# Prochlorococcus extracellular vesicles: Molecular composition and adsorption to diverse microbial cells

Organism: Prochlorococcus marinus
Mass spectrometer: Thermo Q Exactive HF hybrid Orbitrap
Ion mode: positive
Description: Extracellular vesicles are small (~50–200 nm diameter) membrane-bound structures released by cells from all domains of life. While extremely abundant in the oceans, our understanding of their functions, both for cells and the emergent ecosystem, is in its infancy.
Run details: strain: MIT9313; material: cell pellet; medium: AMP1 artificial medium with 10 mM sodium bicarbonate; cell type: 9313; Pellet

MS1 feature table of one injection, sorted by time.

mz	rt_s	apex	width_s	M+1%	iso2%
105.066	507	7.6e4	33	-	-
255.091	507	6.5e4	35	-	-
193.062	507	5.8e4	34	-	-
354.337	507	5.8e4	7	-	-
85.040	507	2.4e5	79	-	-
99.075	507	2.1e5	66	-	-
317.196	507	1.9e5	22	-	-
129.077	507	1.1e5	40	-	-
244.093	507	1.1e5	16	-	-
155.081	507	8.8e4	50	-	-
169.108	507	8.5e4	42	-	-
178.097	507	8.1e4	50	-	-
183.064	507	7.1e4	11	-	-
187.098	507	6.4e4	47	-	-
112.051	508	3.7e5	22	-	-
263.074	508	7.6e4	12	-	-
357.927	508	5.7e4	8	-	-
177.965	509	9.2e4	21	-	-
319.193	509	6.1e4	15	-	-
154.072	510	2.4e5	13	-	-
223.094	510	1.9e5	13	-	-
180.051	510	1.6e5	13	-	-
80.948	510	1.6e5	38	-	-
262.008	510	1.3e5	12	-	-
170.092	510	1.1e5	75	-	-
336.040	510	8.0e4	12	-	-
338.998	510	7.8e4	10	-	-
257.989	510	7.0e4	39	-	-
340.996	510	5.7e4	9	-	-
281.040	512	1.7e5	11	-	-
181.059	512	1.0e5	15	-	-
303.022	512	1.0e5	14	-	-
215.897	512	8.8e4	27	-	-
283.037	512	7.7e4	13	-	-
155.154	512	7.0e4	20	-	-
355.931	512	5.8e4	8	-	-
163.123	513	8.5e4	51	-	-
334.043	513	7.9e4	12	-	-
322.067	513	7.7e4	13	-	-
197.078	514	1.2e5	12	-	-
210.112	514	6.1e4	26	-	-
217.894	515	1.0e5	32	-	-
202.959	515	7.1e4	33	-	-
236.128	516	7.0e4	48	-	-
202.180	517	5.2e5	4	-	-
113.108	517	1.0e5	49	-	-
179.962	517	7.7e4	22	-	-
82.946	517	5.7e4	29	-	-
165.077	518	9.0e4	73	-	-
167.079	518	6.8e4	20	-	-
163.030	519	7.9e4	31	-	-
159.017	519	5.7e4	25	-	-
203.043	520	1.2e5	30	-	-
323.045	520	6.2e4	28	-	-
288.933	520	5.7e4	18	-	-
161.033	521	1.9e5	39	-	-
205.040	521	5.8e4	17	-	-
311.817	522	5.8e4	24	-	-
130.086	523	5.9e5	83	-	-
313.176	524	8.2e4	51	-	-
223.977	524	6.1e4	13	-	-
292.888	525	1.1e5	25	-	-
126.077	527	7.0e4	49	-	-
311.068	527	1.1e5	34	-	-
231.116	527	1.1e5	21	-	-
112.062	527	6.7e4	21	-	-
144.081	527	6.5e4	20	-	-
108.081	528	8.5e4	47	-	-
98.097	528	5.9e4	20	-	-
158.096	529	7.0e4	52	-	-
94.066	530	2.4e5	448	-	-
180.088	530	1.8e5	21	-	-
400.244	530	7.0e4	46	-	-
140.057	531	6.6e4	53	-	-
110.055	532	1.2e5	19	-	-
193.134	532	7.9e4	57	-	-
206.103	532	6.2e4	55	-	-
108.058	533	2.5e5	5	-	-
536.166	533	1.2e5	114	56	-
113.046	533	8.7e4	19	-	-
191.093	533	8.3e4	49	-	-
102.092	533	8.0e4	61	-	-
93.022	533	6.1e4	26	-	-
198.185	533	6.1e4	16	-	-
360.964	533	6.0e4	11	-	-
247.079	534	6.8e4	8	-	-
112.076	534	6.4e4	52	-	-
194.085	535	3.5e5	69	-	-
81.045	535	1.5e5	84	-	-
142.061	535	1.2e5	19	-	-
213.107	535	1.0e5	12	-	-
182.092	535	7.0e4	55	-	-
281.023	535	5.6e4	6	-	-
121.051	536	6.1e5	14	-	-
96.056	536	5.5e5	15	-	-
277.021	536	2.3e5	13	23	90
207.099	536	2.3e5	13	-	-
120.056	536	2.2e5	16	-	-
107.024	536	2.1e5	13	-	-
199.070	536	2.0e5	11	-	-
